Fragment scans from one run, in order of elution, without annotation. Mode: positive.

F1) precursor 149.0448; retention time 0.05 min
-----
91.0578 | 999
93.0372 | 570
149.0443 | 519
73.0476 | 421
121.0282 | 328
75.0266 | 294
115.9701 | 290
116.9657 | 185
121.0644 | 154
138.9852 | 116
65.0393 | 116
79.9492 | 110
-----

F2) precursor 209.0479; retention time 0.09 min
-----
203.9385 | 999
209.0488 | 217
143.9648 | 204
135.0132 | 153
-----

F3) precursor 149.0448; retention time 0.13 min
-----
91.0578 | 999
149.0446 | 582
73.0473 | 575
93.0371 | 541
121.0289 | 340
75.0268 | 330
115.9700 | 187
116.9661 | 177
138.9862 | 135
143.9767 | 128
131.0325 | 128
107.9065 | 122
121.0646 | 96
103.9473 | 92
-----

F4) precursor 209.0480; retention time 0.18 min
-----
203.9379 | 999
209.0478 | 228
185.9279 | 165
143.9644 | 146
-----

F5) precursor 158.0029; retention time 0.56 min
-----
125.0026 | 999
97.0080 | 331
106.9921 | 231
113.0603 | 78
78.9975 | 77
72.0815 | 75
148.0187 | 31
-----

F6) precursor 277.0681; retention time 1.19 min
-----
149.0209 | 999
120.0801 | 134
109.0281 | 67
87.0828 | 53
134.0117 | 48
-----

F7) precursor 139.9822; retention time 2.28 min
-----
116.9664 | 999
139.9821 | 446
80.9456 | 238
98.9560 | 66
74.0970 | 64
134.9777 | 34
-----

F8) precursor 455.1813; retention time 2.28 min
-----
455.1812 | 999
423.1547 | 696
279.1127 | 528
261.1020 | 319
218.7780 | 106
195.0558 | 78
97.0288 | 63
233.1070 | 50
203.0318 | 47
437.1718 | 43
69.0344 | 27
149.0209 | 21
-----

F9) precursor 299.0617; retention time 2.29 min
-----
267.1126 | 999
223.0864 | 262
299.0617 | 118
249.1021 | 92
211.0868 | 78
185.0711 | 44
-----

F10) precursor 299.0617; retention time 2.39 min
-----
267.1127 | 999
299.0615 | 266
223.0865 | 247
249.1018 | 88
211.0868 | 76
283.0285 | 66
281.0911 | 62
185.0707 | 43
271.1075 | 35
-----

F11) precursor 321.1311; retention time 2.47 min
-----
321.1268 | 999
278.1060 | 172
224.2589 | 139
127.0388 | 101
181.9899 | 74
302.8729 | 66
62.8999 | 63
109.0288 | 57
69.0448 | 54
74.0975 | 53
54.0723 | 52
-----

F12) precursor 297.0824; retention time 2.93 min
-----
114.0552 | 999
182.1176 | 880
69.0705 | 175
213.0657 | 135
210.1120 | 91
283.0295 | 62
140.0699 | 60
221.8407 | 60
185.0709 | 53
126.0552 | 33
285.0275 | 32
-----

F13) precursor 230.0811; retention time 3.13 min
-----
156.0808 | 999
184.0757 | 565
212.0705 | 294
129.0701 | 96
230.0815 | 30
-----

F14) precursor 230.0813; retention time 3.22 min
-----
156.0808 | 999
184.0757 | 589
212.0705 | 302
129.0700 | 98
230.0810 | 37
-----

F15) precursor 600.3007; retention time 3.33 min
-----
600.2982 | 999
529.2618 | 507
217.8858 | 269
217.8588 | 248
386.2049 | 202
265.0181 | 175
319.1263 | 151
237.0235 | 147
432.2126 | 136
414.1978 | 112
273.1195 | 97
303.3383 | 80
106.9991 | 58
104.9912 | 55
86.9893 | 53
-----

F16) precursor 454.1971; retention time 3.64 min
-----
454.1932 | 999
357.1422 | 215
307.1272 | 192
86.0970 | 112
224.2709 | 102
194.0409 | 100
138.0528 | 95
258.0738 | 71
362.8273 | 64
400.6604 | 62
102.9093 | 53
117.8907 | 52
62.9243 | 50
-----

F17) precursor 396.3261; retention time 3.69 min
-----
396.3259 | 999
263.0815 | 222
309.0864 | 130
281.0909 | 79
221.8158 | 41
98.0967 | 22
86.0973 | 19
204.0117 | 17
220.1144 | 15
99.0787 | 14
138.0547 | 14
354.2781 | 13
-----

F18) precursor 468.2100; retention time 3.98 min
-----
468.2086 | 999
371.1574 | 436
258.0737 | 252
138.0525 | 198
212.0678 | 141
218.8447 | 139
240.0635 | 80
251.1367 | 79
246.0921 | 69
111.0445 | 64
348.1608 | 64
450.1938 | 62
218.8191 | 42
247.0998 | 40
361.1678 | 35
360.1581 | 33
52.0220 | 31
83.9690 | 30
344.1642 | 29
241.7997 | 26
402.7662 | 26
106.9219 | 25
-----

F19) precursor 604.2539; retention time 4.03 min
-----
199.0752 | 999
159.0801 | 268
217.0860 | 216
220.8478 | 158
366.1696 | 145
451.1973 | 123
348.1591 | 119
248.1073 | 94
171.0807 | 93
233.0832 | 61
450.1910 | 59
70.0658 | 59
187.0753 | 58
103.0392 | 57
258.1504 | 52
468.1986 | 49
349.1654 | 49
72.0815 | 43
107.0492 | 33
-----

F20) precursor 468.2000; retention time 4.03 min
-----
468.2022 | 999
246.0913 | 126
348.1577 | 110
450.1932 | 92
140.0679 | 92
282.1484 | 84
224.2843 | 73
371.1566 | 68
81.0342 | 67
361.1667 | 64
344.1612 | 61
260.1085 | 59
275.0941 | 58
247.0986 | 57
111.0437 | 55
276.1023 | 48
52.0215 | 46
176.8247 | 45
217.7525 | 45
124.0423 | 45
72.9528 | 45
300.3446 | 44
-----

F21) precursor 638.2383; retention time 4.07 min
-----
199.0754 | 999
159.0805 | 259
217.0859 | 200
485.1839 | 166
171.0807 | 82
292.1325 | 75
400.1525 | 65
383.1508 | 57
187.0753 | 54
382.1428 | 52
233.0836 | 42
183.0804 | 41
316.1322 | 41
334.1436 | 39
304.1323 | 35
-----

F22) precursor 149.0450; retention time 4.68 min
-----
91.0581 | 999
121.0287 | 688
93.0367 | 496
73.0473 | 490
149.0449 | 472
75.0266 | 341
65.0391 | 223
79.0549 | 150
121.0202 | 123
115.9698 | 121
-----

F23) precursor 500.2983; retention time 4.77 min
-----
500.2989 | 999
353.2287 | 217
335.2180 | 145
342.1662 | 136
188.0685 | 108
482.2819 | 79
450.1207 | 48
394.7402 | 45
90.8974 | 41
-----

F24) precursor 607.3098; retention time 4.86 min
-----
494.2262 | 999
607.3093 | 999
397.1730 | 418
284.0891 | 233
351.1664 | 166
138.0519 | 114
303.3371 | 83
101.9931 | 54
134.0003 | 53
92.8637 | 53
54.0277 | 47
-----

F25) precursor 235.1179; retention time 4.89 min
-----
171.0138 | 999
197.0659 | 890
225.0971 | 880
169.0346 | 872
199.0452 | 500
155.0189 | 471
227.0764 | 323
183.0503 | 304
156.9982 | 138
151.0240 | 123
172.9931 | 101
153.0034 | 99
179.0552 | 73
207.0863 | 68
185.0292 | 65
211.0817 | 58
181.0342 | 44
137.0085 | 31
-----

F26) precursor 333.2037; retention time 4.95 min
-----
333.2036 | 999
219.1755 | 184
219.1481 | 157
303.3204 | 89
294.8116 | 58
258.8973 | 55
95.8567 | 53
-----

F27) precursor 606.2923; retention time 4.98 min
-----
376.1653 | 999
309.0869 | 691
263.0805 | 509
281.0929 | 375
303.3304 | 106
404.1616 | 69
458.8576 | 61
68.9016 | 52
-----

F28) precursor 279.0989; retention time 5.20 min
-----
279.0985 | 999
81.0703 | 120
67.0547 | 97
95.0859 | 57
50.9347 | 53
-----

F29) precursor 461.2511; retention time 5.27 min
-----
461.2502 | 999
335.2167 | 109
119.0858 | 63
149.0201 | 62
218.9218 | 59
142.1268 | 59
195.0999 | 57
252.1199 | 55
259.9200 | 54
138.9227 | 49
108.0429 | 46
-----

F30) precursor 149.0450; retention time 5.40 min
-----
91.0579 | 999
121.0288 | 600
149.0446 | 436
93.0368 | 428
73.0473 | 369
75.0267 | 215
65.0393 | 180
105.0337 | 180
121.0380 | 126
-----

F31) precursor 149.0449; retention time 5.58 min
-----
91.0580 | 999
121.0287 | 707
149.0448 | 489
65.0391 | 416
73.0473 | 385
93.0368 | 375
75.0264 | 182
121.0376 | 149
142.8564 | 147
-----

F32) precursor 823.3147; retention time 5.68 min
-----
113.0600 | 999
823.3177 | 503
751.2922 | 257
679.2712 | 63
352.2607 | 34
-----

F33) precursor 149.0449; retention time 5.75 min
-----
91.0579 | 999
121.0287 | 815
93.0370 | 429
149.0452 | 338
73.0475 | 281
121.0390 | 223
65.0393 | 186
75.0269 | 166
142.8692 | 118
-----

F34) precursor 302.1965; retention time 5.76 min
-----
279.1805 | 999
251.1494 | 579
225.0973 | 577
197.0659 | 513
253.1283 | 394
169.0346 | 333
223.1179 | 291
199.0452 | 256
237.1337 | 214
171.0140 | 206
209.1023 | 185
227.0764 | 169
195.0866 | 135
155.0193 | 110
183.0507 | 108
179.0552 | 71
235.1180 | 68
181.0713 | 68
207.0871 | 66
151.0239 | 60
261.1691 | 59
233.1375 | 44
-----

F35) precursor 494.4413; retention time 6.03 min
-----
74.0971 | 999
303.3291 | 117
80.9296 | 57
185.9198 | 54
-----

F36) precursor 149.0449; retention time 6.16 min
-----
91.0575 | 999
121.0288 | 601
73.0472 | 499
65.0391 | 480
-----

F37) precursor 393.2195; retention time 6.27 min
-----
329.1769 | 999
347.1880 | 587
309.1503 | 351
327.1614 | 348
307.1350 | 306
311.1661 | 188
325.1465 | 91
352.1932 | 72
261.1337 | 55
249.0765 | 52
152.1246 | 39
283.0972 | 37
80.9569 | 37
-----

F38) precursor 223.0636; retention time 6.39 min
-----
223.0633 | 999
91.0577 | 353
207.0338 | 340
79.9552 | 292
139.9788 | 274
116.0642 | 266
-----

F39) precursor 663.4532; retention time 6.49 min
-----
495.2658 | 999
439.2031 | 668
383.1407 | 557
327.0779 | 460
551.3284 | 377
57.0706 | 280
607.3906 | 85
251.0464 | 40
55.0279 | 34
-----

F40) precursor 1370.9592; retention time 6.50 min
-----
495.2656 | 999
439.2024 | 662
496.2700 | 604
551.3286 | 545
607.3892 | 505
663.4528 | 366
608.3915 | 350
383.1416 | 322
552.3324 | 275
664.4570 | 273
440.2076 | 232
327.0779 | 136
384.1422 | 94
224.2808 | 58
495.1825 | 48
1321.1003 | 37
125.9066 | 37
1249.1038 | 36
859.9113 | 36
560.0406 | 34
918.0255 | 31
-----

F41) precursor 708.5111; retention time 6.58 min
-----
495.2659 | 999
439.2031 | 549
551.3281 | 544
383.1407 | 367
607.3903 | 335
327.0782 | 192
57.0706 | 159
663.4523 | 91
55.0281 | 40
-----

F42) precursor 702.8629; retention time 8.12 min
-----
226.9515 | 999
90.9771 | 727
158.9642 | 618
226.9263 | 56
362.9279 | 41
690.0734 | 40
94.0301 | 38
221.9241 | 37
66.0528 | 35
512.7769 | 34
-----

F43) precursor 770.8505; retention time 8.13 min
-----
226.9515 | 999
90.9771 | 674
158.9640 | 645
362.9244 | 107
226.9263 | 50
-----

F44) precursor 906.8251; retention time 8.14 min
-----
226.9514 | 999
158.9642 | 446
90.9771 | 425
362.9264 | 178
218.2044 | 103
430.9153 | 73
294.9382 | 56
781.5211 | 48
-----

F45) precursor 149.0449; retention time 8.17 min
-----
91.0575 | 999
149.0452 | 547
121.0286 | 529
73.0474 | 365
93.0370 | 353
143.0842 | 258
136.9405 | 247
95.0069 | 235
-----

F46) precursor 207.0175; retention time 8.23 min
-----
115.9643 | 999
133.9747 | 590
184.0014 | 160
116.9723 | 112
156.9905 | 61
165.1141 | 55
165.9911 | 43
-----

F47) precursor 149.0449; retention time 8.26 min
-----
91.0580 | 999
121.0286 | 714
93.0370 | 640
149.0451 | 564
73.0474 | 463
65.0392 | 357
116.9720 | 275
72.9375 | 247
75.0268 | 241
113.9639 | 216
125.9507 | 209
131.9738 | 194
121.0384 | 187
57.9354 | 160
82.0704 | 160
86.0143 | 156
-----

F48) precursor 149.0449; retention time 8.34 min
-----
91.0580 | 999
121.0286 | 711
149.0446 | 589
93.0368 | 434
73.0473 | 352
75.0268 | 265
113.9640 | 223
90.9484 | 164
64.0341 | 148
-----

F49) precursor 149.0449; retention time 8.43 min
-----
91.0579 | 999
121.0284 | 507
149.0447 | 500
93.0370 | 446
75.0267 | 376
73.0475 | 316
72.9377 | 214
113.9640 | 208
115.9704 | 194
138.9867 | 187
107.9062 | 184
143.9278 | 180
131.9743 | 167
121.0395 | 156
-----

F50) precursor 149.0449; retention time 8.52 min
-----
91.0578 | 999
121.0288 | 548
93.0374 | 537
73.0475 | 441
149.0449 | 359
115.9702 | 311
75.0267 | 263
138.9865 | 187
72.9381 | 181
131.9749 | 177
125.9166 | 174
143.9275 | 166
107.9066 | 163
121.9666 | 161
113.9639 | 143
83.1129 | 109
-----

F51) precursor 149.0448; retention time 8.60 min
-----
91.0579 | 999
149.0440 | 706
121.0284 | 694
93.0368 | 591
73.0471 | 525
107.9062 | 464
115.9703 | 395
75.0268 | 370
143.9274 | 292
125.9165 | 249
72.9379 | 210
113.9638 | 191
65.0393 | 188
98.1219 | 166
138.9867 | 165
90.9480 | 161
101.0086 | 133
93.0707 | 127
-----

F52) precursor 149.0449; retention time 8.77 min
-----
91.0578 | 999
149.0445 | 549
73.0474 | 463
93.0369 | 419
115.9703 | 388
121.0286 | 345
75.0267 | 294
107.9060 | 220
143.9267 | 206
116.9660 | 165
65.0393 | 159
138.9858 | 139
121.0385 | 132
139.9823 | 124
121.0643 | 109
62.0160 | 106
138.0983 | 101
111.1377 | 98
71.1043 | 97
-----

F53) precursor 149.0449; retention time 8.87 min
-----
91.0581 | 999
93.0374 | 685
149.0446 | 541
121.0286 | 464
73.0473 | 454
115.9701 | 383
75.0267 | 243
107.9062 | 209
65.0392 | 187
79.9492 | 177
143.9275 | 144
138.9859 | 129
75.1089 | 126
-----

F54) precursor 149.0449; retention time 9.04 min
-----
91.0581 | 999
93.0373 | 583
149.0445 | 541
73.0473 | 468
121.0286 | 409
75.0266 | 320
115.9701 | 309
107.9061 | 145
116.9665 | 140
143.9266 | 122
65.0392 | 120
79.8826 | 105
-----

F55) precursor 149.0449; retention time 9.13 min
-----
91.0577 | 999
149.0446 | 625
93.0372 | 592
73.0472 | 446
121.0284 | 381
75.0266 | 337
115.9701 | 302
107.9064 | 215
138.9866 | 148
133.0145 | 138
116.9657 | 123
60.9949 | 113
65.0393 | 111
-----

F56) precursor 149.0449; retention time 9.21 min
-----
91.0579 | 999
93.0375 | 608
149.0447 | 577
73.0473 | 496
121.0285 | 370
115.9702 | 311
75.0268 | 286
143.9272 | 154
121.0386 | 126
138.9870 | 115
116.9666 | 109
133.0150 | 104
93.0698 | 88
-----

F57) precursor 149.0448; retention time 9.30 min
-----
91.0580 | 999
73.0474 | 540
93.0371 | 539
149.0446 | 479
121.0285 | 379
75.0268 | 311
115.9702 | 185
116.9664 | 115
138.9863 | 109
113.9635 | 106
64.9322 | 89
-----

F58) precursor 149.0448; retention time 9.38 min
-----
91.0578 | 999
93.0370 | 609
149.0448 | 538
73.0473 | 442
121.0285 | 300
75.0267 | 276
115.9700 | 239
116.9666 | 122
138.9852 | 117
143.9269 | 117
65.0390 | 115
125.9163 | 114
79.9492 | 109
107.9056 | 103
138.8669 | 101
121.0387 | 90
65.0291 | 85
-----

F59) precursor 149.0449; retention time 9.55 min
-----
91.0579 | 999
149.0443 | 669
93.0373 | 519
73.0472 | 476
121.0287 | 287
75.0267 | 260
115.9707 | 213
138.9865 | 124
142.8652 | 87
-----

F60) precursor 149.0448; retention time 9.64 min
-----
91.0578 | 999
149.0448 | 521
93.0372 | 465
73.0475 | 443
121.0286 | 338
115.9700 | 182
75.0266 | 165
143.9775 | 105
65.0392 | 89
143.9270 | 85
133.0829 | 84
-----

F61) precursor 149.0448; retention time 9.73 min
-----
91.0579 | 999
149.0449 | 426
73.0474 | 409
93.0374 | 394
75.0266 | 259
121.0285 | 247
115.9701 | 147
121.0394 | 108
121.0643 | 98
120.9781 | 96
116.9665 | 95
-----

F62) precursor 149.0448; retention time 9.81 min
-----
91.0579 | 999
149.0447 | 511
93.0372 | 450
73.0474 | 390
121.0284 | 278
75.0265 | 252
115.9700 | 191
79.9495 | 106
121.0376 | 99
-----

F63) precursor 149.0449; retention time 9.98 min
-----
91.0580 | 999
93.0373 | 585
149.0444 | 465
73.0474 | 423
121.0285 | 256
75.0266 | 233
115.9704 | 223
116.9668 | 111
91.0090 | 79
-----

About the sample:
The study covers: Botrytis cinerea, Bacillus subtilis
Instrument: Q Exactive HF
This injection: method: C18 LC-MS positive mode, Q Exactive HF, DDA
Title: Botrytis-Bacillus - Interaction
